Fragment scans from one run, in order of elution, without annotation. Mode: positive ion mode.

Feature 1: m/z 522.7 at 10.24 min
mass/charge	522.6	252.9	520.6	250.9	214.2	272.3	280.1	184.9	159.0	270.3	239.9	456.8	320.9	357.1	388.8	519.6	268.3	282.3	444.9	216.9	491.0	170.4	330.9	182.9	271.3	455.4	520.6
height	999	80	79	61	59	55	54	53	52	52	51	51	49	46	45	45	43	43	42	41	41	39	38	37	37	36	36

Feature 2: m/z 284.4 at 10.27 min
mass/charge	284.3	284.3	279.8	49.9	144.3	165.1	148.1	260.1	72.4	215.9	80.8	241.0	263.9	51.8	141.1	114.2
height	999	112	48	44	39	39	37	37	33	33	31	30	30	28	28	28

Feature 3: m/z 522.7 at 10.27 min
mass/charge	522.6	520.6	184.9	252.9	182.1	520.8	294.1	522.3	91.0	455.2	304.7	95.7	503.9	322.9	388.9	447.3	54.1	289.9	336.4	320.9	465.5	321.9	422.7	522.7
height	999	206	111	91	80	73	71	71	68	68	67	65	64	61	58	58	56	54	52	50	50	49	49	47

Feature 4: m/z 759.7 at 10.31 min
mass/charge	759.6	535.3	362.9	227.0	556.8	648.4	709.8	157.0	480.5	522.6	564.4	757.0	404.2	758.0	309.2	159.0	757.6	404.9	491.8	341.3	361.0	235.1	679.3	721.5	184.9	294.9	218.9	403.3	532.3	672.2	270.9	518.3	524.6	691.7	372.0	610.2
height	999	333	213	189	165	111	105	100	100	100	98	92	91	91	89	87	87	85	85	81	80	78	78	78	76	76	74	74	74	74	72	72	72	72	70	70

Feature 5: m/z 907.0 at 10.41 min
mass/charge	631.3	632.3	770.9	613.2	362.9	537.2	634.9	555.2	227.0	524.8	581.2	587.3	538.2	838.8	633.3	218.9	459.4	838.7	614.3	175.0	371.2	528.7	887.5	535.9	294.9	336.9	498.9	543.4	433.0	648.8	841.9	352.9	527.2	588.3	716.4	809.7
height	999	453	190	189	177	170	158	157	148	114	101	98	89	89	85	82	82	81	78	73	72	72	72	69	66	63	63	63	62	62	59	57	57	57	57	57

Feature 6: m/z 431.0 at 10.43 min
mass/charge	227.0	429.3	228.0	362.0	228.9	159.0	311.3	320.9	428.4	431.4	141.7	296.9	428.2	52.7	75.8	184.9	223.4	341.2	391.3	252.9	385.4	368.8	429.3
height	999	135	132	83	80	75	74	74	72	72	69	68	66	63	63	63	62	60	59	57	57	55	43

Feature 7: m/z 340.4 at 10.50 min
mass/charge	340.4	338.3	312.2	319.2	140.2	211.1	125.1	223.5	184.9	226.2	188.4	142.1	170.2	228.1	303.3	298.3	93.0	125.1	165.4	321.3	102.7	109.2	301.3	338.3	130.1	159.0	283.8	322.3
height	999	96	51	51	49	49	47	47	45	43	42	40	40	40	40	39	38	38	38	37	36	36	36	36	35	35	33	25

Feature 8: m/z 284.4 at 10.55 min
mass/charge	284.3	216.9	213.9	240.0	243.9	177.0	217.1	242.3	78.9	250.3	93.0	120.1	262.9	67.0	207.1
height	999	53	44	34	34	32	32	31	30	29	27	27	27	27	25

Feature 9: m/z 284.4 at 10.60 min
mass/charge	284.3	67.9	196.5	71.6	242.1	235.6	245.9	135.0	175.0	284.1	98.1	208.9	243.9	210.9	138.4	215.9	184.9
height	999	102	81	75	75	74	72	69	67	67	66	64	64	61	58	56	55

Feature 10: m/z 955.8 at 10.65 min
mass/charge	955.6	226.9	915.3	510.8	352.9	874.7	433.9	585.7	285.9	294.9	310.9	534.6	664.8	518.3	574.6	766.4	867.5	410.1	218.1	319.2	340.8	355.0	362.9	923.5	599.2	951.6	952.6	716.8	430.9	551.4	850.8	876.8	884.0	229.0	269.0	581.2
height	999	122	51	42	40	36	36	36	35	34	34	34	34	33	33	33	33	33	32	32	32	32	32	32	31	31	31	29	29	29	29	29	29	28	28	28

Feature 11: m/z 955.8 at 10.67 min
mass/charge	955.6	226.9	732.3	836.1	932.9	866.3	753.6	620.3	869.6	911.2	889.8	923.5	456.8	524.8	543.0	430.9	614.3	306.1	336.8	428.9	619.3	515.2	788.7	848.7	626.2	480.8	708.3	574.3	952.9	229.0	294.9	434.9	941.1	952.8	106.9	514.9
height	999	224	90	75	71	70	68	67	66	66	65	65	62	62	62	61	61	59	59	59	59	58	58	58	57	55	55	54	54	53	53	53	53	51	50	50

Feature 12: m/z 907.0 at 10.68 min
mass/charge	631.3	537.2	555.2	581.2	587.3	227.0	632.3	556.2	613.2	582.2	498.9	538.2	362.9	588.3	702.9	430.9	539.2	511.2	770.9	159.0	572.2	614.2	840.9	634.9	633.3	571.2	566.9	512.3	563.3	557.2	358.6	799.8	903.6	496.9	546.5	53.1
height	999	737	627	507	494	413	384	341	310	259	254	241	218	164	156	151	137	119	116	114	111	105	105	100	98	97	94	92	84	78	73	73	73	71	71	70

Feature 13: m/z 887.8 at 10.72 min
mass/charge	887.6	591.3	609.3	592.3	531.2	559.2	610.3	549.2	608.3	532.2	593.3	869.6	560.2	870.6	550.2	548.2	611.3	503.2	590.2	533.2	577.2	515.2	486.2	561.2	513.2	536.2	551.3	475.2	594.3
height	999	747	343	235	196	174	119	113	109	103	67	62	62	56	54	50	49	35	26	24	22	22	21	21	20	20	19	16	15

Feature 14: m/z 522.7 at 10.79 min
mass/charge	522.6	184.9	320.9	520.6	252.9	523.0	297.6	519.8	483.4	270.3	271.3	321.9	489.8	184.9	457.8	215.3	285.3	367.6	416.9	317.9	282.1	353.6	344.1	226.9	456.9	324.8	425.7	456.7	217.5	382.1	388.9	448.2	522.5	298.3	385.2
height	999	116	94	52	51	46	44	41	40	37	37	37	37	35	35	34	34	34	34	33	32	32	31	30	30	29	29	29	28	28	28	28	28	27	25

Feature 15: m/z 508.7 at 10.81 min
mass/charge	508.6	306.9	367.0	358.6	439.2	180.2	308.9	46.7	257.3	270.3	346.8	453.8	508.4	218.9	444.4	458.4	159.0	226.9	313.3	316.8	284.3	342.8	372.2	396.4	294.0	426.2	506.3	506.6	103.8	374.9	256.3	310.1	338.8	506.4	487.8
height	999	175	111	104	96	94	92	90	90	90	90	89	89	83	81	79	77	77	77	77	75	75	75	75	74	74	74	70	68	68	66	66	66	62	57

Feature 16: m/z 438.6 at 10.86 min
mass/charge	438.5	242.3	420.1	406.2	260.9	267.5	149.2	371.2	369.0	373.4	438.8	191.2	287.3	346.9	243.1	423.8	436.5	438.4	438.3	438.4	297.8	219.0	243.3	427.2	252.9	360.1	183.8	194.4	373.0	259.1	378.5	435.6	204.1	298.9	436.7	159.0
height	999	36	24	23	22	22	21	21	20	19	19	19	19	19	18	18	18	18	18	18	18	17	17	17	16	16	16	16	16	15	15	15	15	15	15	15

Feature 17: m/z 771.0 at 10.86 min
mass/charge	226.9	195.0	430.9	159.0	362.9	566.9	498.9	485.3	116.6	437.2	634.9	208.1	195.6	353.0	717.8	277.2	605.4	635.9	268.1	577.5	702.9	111.1	307.2	592.8	275.2	401.9	459.2	715.5	431.9	388.9	432.9	475.1	595.4	703.8	292.2	336.9
height	999	327	262	243	194	170	133	129	116	106	106	100	98	98	96	94	94	94	92	90	88	86	84	84	82	82	82	82	80	78	78	78	78	78	76	76

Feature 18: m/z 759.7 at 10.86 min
mass/charge	759.6	226.9	649.5	648.5	592.9	647.4	498.9	201.0	362.9	749.2	280.9	325.8	405.2	488.9	536.3	228.0	575.1	693.8	159.0	540.9	624.8	756.8	392.3	517.3	242.9	496.4	577.4	676.6	756.5	488.8	508.6	699.1	352.9	447.9	692.8	236.1
height	999	242	136	132	103	93	89	88	88	88	83	83	83	83	83	81	81	81	76	76	76	76	74	74	72	72	72	72	70	69	69	69	67	67	67	65

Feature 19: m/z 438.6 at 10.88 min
mass/charge	438.5	360.2	435.1	292.1	242.3	372.2	371.2	61.8	184.9	214.2	301.9	146.1	237.7	373.0	428.7	438.6	436.5	409.3	438.8	343.0	436.3	249.1	140.8	260.3	107.7	367.1	377.1	334.5	434.0	269.7	326.4	374.8	160.2	285.3	384.7	421.8
height	999	20	19	18	18	17	17	17	16	16	14	14	14	14	14	14	13	13	13	13	13	12	12	12	11	11	11	11	11	11	11	11	10	10	10	10

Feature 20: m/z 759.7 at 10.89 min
mass/charge	759.6	226.9	647.4	535.3	216.9	648.4	362.9	522.6	467.1	305.0	334.9	624.9	625.9	284.8	430.9	508.7	517.3	161.1	226.2	714.5	472.9	535.4	537.3	336.9	453.2	501.3	301.2	422.9	252.9	420.9	523.6	618.5	649.5	537.9	556.8	159.0
height	999	341	165	155	120	118	116	106	102	100	96	92	90	88	88	88	88	86	86	84	82	82	82	80	80	80	79	79	77	77	77	77	77	75	75	73

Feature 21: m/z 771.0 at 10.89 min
mass/charge	226.9	430.9	566.9	159.0	362.9	498.9	634.9	635.0	195.0	431.0	635.9	456.9	121.1	431.9	328.0	144.0	229.0	377.4	525.7	293.0	349.2	589.9	109.1	146.9	499.9	294.9	294.9	565.7	216.9	575.2	663.4	160.0	326.0	366.2	681.7	411.9
height	999	395	314	304	249	169	152	101	98	93	93	84	82	82	81	77	71	71	70	68	67	67	65	63	63	62	62	62	60	60	60	59	59	59	59	57

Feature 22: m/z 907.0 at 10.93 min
mass/charge	631.2	537.2	555.2	587.3	581.2	538.2	632.2	226.9	613.2	511.2	770.9	582.2	556.2	588.3	614.2	634.9	430.9	543.3	583.2	362.9	558.2	566.9	570.2	702.9	533.2	903.7	589.3	599.2	572.2	563.3	538.6	208.2	539.2	554.2	566.2	159.0
height	999	600	490	453	303	230	195	179	158	130	122	113	109	100	93	90	79	75	71	60	59	59	59	57	55	51	48	46	44	41	39	38	38	38	38	37

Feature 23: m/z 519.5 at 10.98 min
mass/charge	519.4	270.3	249.0	506.8	481.8	334.8	330.8	494.3	228.4	430.9	519.8	50.1	296.1	516.5	457.7	459.3	506.9	361.5	425.0	516.5	202.0	517.5	519.6
height	999	305	183	173	166	159	149	142	135	135	132	129	129	129	125	125	125	122	122	122	119	105	81

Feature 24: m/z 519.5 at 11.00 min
mass/charge	519.4	226.9	517.6	517.4	270.3	517.5	387.2	261.1	338.4	452.2	516.3	440.5	477.2	441.8	268.9	317.9	519.8	407.2	488.2	341.2	348.3	484.6	337.9	386.3	86.6	184.9	223.1	517.8	519.6	307.5	352.9	436.2	441.9	507.3	516.5	270.3
height	999	76	73	56	55	47	41	31	31	30	30	30	30	29	28	28	28	27	27	26	26	26	26	26	25	25	25	25	25	24	24	24	24	24	24	23

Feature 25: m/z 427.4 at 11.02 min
mass/charge	227.0	427.3	159.0	425.3	424.3	294.9	293.2	298.1	227.8	424.5	242.8	190.9	316.5	401.8	425.5	357.1	227.2
height	999	268	241	154	121	108	99	99	94	94	92	89	82	80	80	66	55

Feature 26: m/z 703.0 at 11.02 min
mass/charge	430.9	226.9	362.9	701.5	700.5	159.0	498.9	566.9	702.9	669.5	320.2	228.0	634.9	321.2	431.9	228.1	432.9	227.1	641.5	468.8	671.0	165.1	288.9	337.6	221.0	275.7	430.9	542.8	91.0	670.5	173.1	266.0	293.2	465.5	456.9	670.0
height	999	985	850	393	356	240	228	203	199	171	147	144	142	140	138	116	114	110	110	104	104	100	100	100	98	98	98	96	92	90	88	88	88	88	87	87

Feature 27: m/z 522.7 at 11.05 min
mass/charge	522.6	519.4	520.4	320.9	520.6	522.7	184.9	388.8	185.9	508.5	343.3	520.3	488.3	254.1	386.8	148.9	330.8	432.7	461.4	520.8	317.9	355.1	242.3	330.8	457.9	270.3	271.3	519.8	497.4	142.1	359.8	369.4	522.5	46.1	400.0	516.8
height	999	185	84	63	61	36	33	31	24	22	21	21	20	19	19	18	18	18	18	18	18	18	17	17	17	17	17	17	16	16	16	16	16	16	16	16

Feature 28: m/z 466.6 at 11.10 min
mass/charge	466.5	227.0	466.4	362.9	266.0	332.9	127.2	368.4	466.8	159.0	345.3	425.7	145.6	466.7	390.1	462.3	351.2	381.6	466.3	353.8	153.2	181.2	397.3	352.8	204.2	391.0	311.9	400.8	442.8	463.3	252.1	332.8	125.1	253.9	404.8	464.4
height	999	42	40	35	32	31	30	29	28	28	27	27	26	26	25	25	24	24	24	23	23	23	23	22	22	22	21	21	21	21	21	21	20	20	20	20

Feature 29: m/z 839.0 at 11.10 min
mass/charge	226.9	566.9	634.9	362.9	430.9	838.8	498.9	702.9	431.9	772.8	271.0	836.6	159.0	439.5	157.0	294.9	575.5	745.2	295.3	301.2	571.9	702.5	703.9	101.1	548.8	838.7	576.3	228.0	242.6	346.8	362.3	592.8	229.0	703.5	200.9	258.9
height	999	313	273	256	191	169	128	120	102	102	98	98	94	92	90	90	88	88	85	85	83	83	83	81	81	81	79	77	77	77	77	77	75	75	73	73

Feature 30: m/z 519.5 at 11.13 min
mass/charge	519.4	216.9	243.9	479.8	401.8	159.0	519.8	312.3	226.9	517.4	274.2	353.6	519.2	168.7	515.9	516.4	519.4	189.0	517.5	517.5	195.4	519.3	270.3	226.3	432.9	506.0	369.2	407.2	270.3
height	999	327	230	230	225	221	212	199	195	195	190	186	186	181	181	181	181	177	172	172	168	168	164	159	159	159	155	146	141

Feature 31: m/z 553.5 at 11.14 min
mass/charge	497.3	498.3	550.6	553.4	551.3	551.6	412.7	441.2	383.3	255.3	415.2	385.1	311.3	524.9	275.1	551.5	102.3	444.3	518.3	226.2	254.3	262.9	515.3	529.2	226.9	282.3	310.3	442.2	297.1	499.3	438.0	177.4	201.0	550.6	362.9	550.6
height	999	573	227	208	193	150	102	102	90	82	82	81	79	79	77	75	73	73	73	72	72	72	72	70	68	68	68	68	66	66	64	63	63	57	55	48

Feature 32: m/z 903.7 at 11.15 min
mass/charge	226.9	537.2	581.2	631.2	555.2	587.3	566.9	613.2	591.3	498.9	362.9	770.8	634.9	703.9	159.0	569.3	903.6	901.5	294.9	430.9	515.2	522.2	572.2	592.3	702.9	838.8	559.2	611.3	900.6	500.9	552.5	243.9	363.9	499.9	595.2	460.9
height	999	961	848	633	545	341	309	281	276	274	264	244	213	191	188	186	178	168	163	161	156	143	138	135	133	133	128	118	118	113	113	110	110	110	110	108

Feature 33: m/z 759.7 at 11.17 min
mass/charge	759.6	647.5	535.3	648.5	536.3	624.8	227.0	517.3	159.0	423.2	692.5	757.5	216.9	649.4	616.1	195.9	491.3	282.0	354.8	516.4	606.5	643.4	367.4	480.8	757.0	493.2	675.5	183.2	476.3	708.7	632.4	488.8	596.3	760.0	320.9	430.9
height	999	262	143	128	45	40	33	31	29	28	28	26	26	24	22	22	21	20	20	20	20	20	20	20	19	19	19	18	18	18	18	18	18	18	17	17

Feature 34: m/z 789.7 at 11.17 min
mass/charge	789.5	227.0	430.9	617.4	729.5	787.6	95.3	677.4	297.1	771.1	514.7	145.1	706.5	421.8	499.9	177.1	196.2	233.1	249.1	207.1	235.1	509.0	159.0	336.4	659.4	778.1	166.0	190.1	242.9	280.1	505.3	650.8	701.6	785.6	108.0	243.9
height	999	290	205	125	124	111	106	104	103	99	90	88	88	85	85	83	81	80	80	78	78	78	76	76	76	76	74	74	74	74	74	74	74	74	72	72

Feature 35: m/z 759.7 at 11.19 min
mass/charge	759.6	647.4	648.5	535.3	226.9	159.0	508.6	351.1	759.9	517.3	352.8	626.9	117.5	536.3	650.5	728.0	624.8	556.8	756.5	207.0	266.0	557.9	714.1	649.5	431.3	497.3	759.4	728.5	420.9	479.4	647.9	757.4	757.6	326.2	354.9	416.9
height	999	276	115	66	38	28	24	21	21	20	20	20	18	18	18	18	17	17	17	16	16	15	15	15	15	15	15	15	14	14	14	14	14	14	14	14

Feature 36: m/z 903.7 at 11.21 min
mass/charge	227.0	537.2	631.3	634.9	555.2	566.9	581.2	702.9	587.3	613.2	901.6	903.6	588.3	591.3	362.9	430.9	903.7	556.2	611.3	886.6	901.6	538.2	368.4	903.6	455.4	513.2	632.3	852.5	884.6	554.1	686.5	159.0	511.2	566.7	294.9	770.9
height	999	600	594	585	379	357	346	322	320	294	263	229	220	202	200	181	174	172	146	137	135	133	128	128	126	124	122	122	120	118	115	111	111	109	107	107

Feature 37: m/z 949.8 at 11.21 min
mass/charge	949.6	534.3	593.3	504.2	594.3	535.3	503.2	505.3	226.9	447.2	506.3	622.3	681.3	652.3	507.2	749.4	660.8	639.3	565.3	647.3	621.3	623.3	533.2	536.3	159.0	462.3	566.3	900.5	517.3	595.3	932.6	133.0	653.3	533.3	611.2	873.6
height	999	507	396	313	244	190	163	137	131	125	123	123	111	103	102	98	95	94	91	90	84	73	72	67	66	66	65	63	62	61	61	57	56	54	53	53

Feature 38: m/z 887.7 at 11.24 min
mass/charge	887.6	591.3	609.3	592.3	559.2	531.2	549.2	608.3	610.3	869.6	548.2	590.3	560.2	870.6	593.3	550.3	611.3	227.0	532.2	536.2	503.2	430.9	476.3	872.6	577.2	871.6	519.2	561.2	515.2	558.2	564.3	492.2	516.3	594.2	513.2	552.3
height	999	753	325	254	179	161	129	123	86	79	54	50	48	47	47	47	43	42	33	28	26	25	23	21	21	20	20	19	18	18	17	17	17	17	17	16

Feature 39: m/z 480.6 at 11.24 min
mass/charge	480.5	256.3	173.1	331.1	355.0	231.0	242.3	342.2	265.0	108.0	301.2	464.5	344.9	365.9	480.6	263.0	369.1	266.7	346.3	445.3	477.5
height	999	80	53	50	48	47	47	47	46	42	42	42	40	39	39	38	38	36	36	36	34

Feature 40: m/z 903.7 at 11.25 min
mass/charge	227.0	901.5	631.3	581.2	555.2	537.2	362.9	634.9	702.9	591.3	770.8	430.9	883.5	498.9	531.2	883.5	884.6	566.9	503.2	511.2	587.3	613.2	565.2	538.2	251.1	852.5	555.3	631.0	697.8	886.5	903.6	452.5	600.8	228.0	903.6	175.9
height	999	812	556	457	447	441	352	352	336	318	228	218	195	187	167	159	151	145	143	141	133	131	123	113	111	107	103	103	103	103	103	101	101	99	99	97

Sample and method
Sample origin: Cyanobacteria
Acquired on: maXis
Preparation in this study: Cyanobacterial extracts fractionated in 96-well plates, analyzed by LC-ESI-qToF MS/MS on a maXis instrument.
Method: LC-ESI-qToF MS/MS, maXis
Study: Cyanobacteria
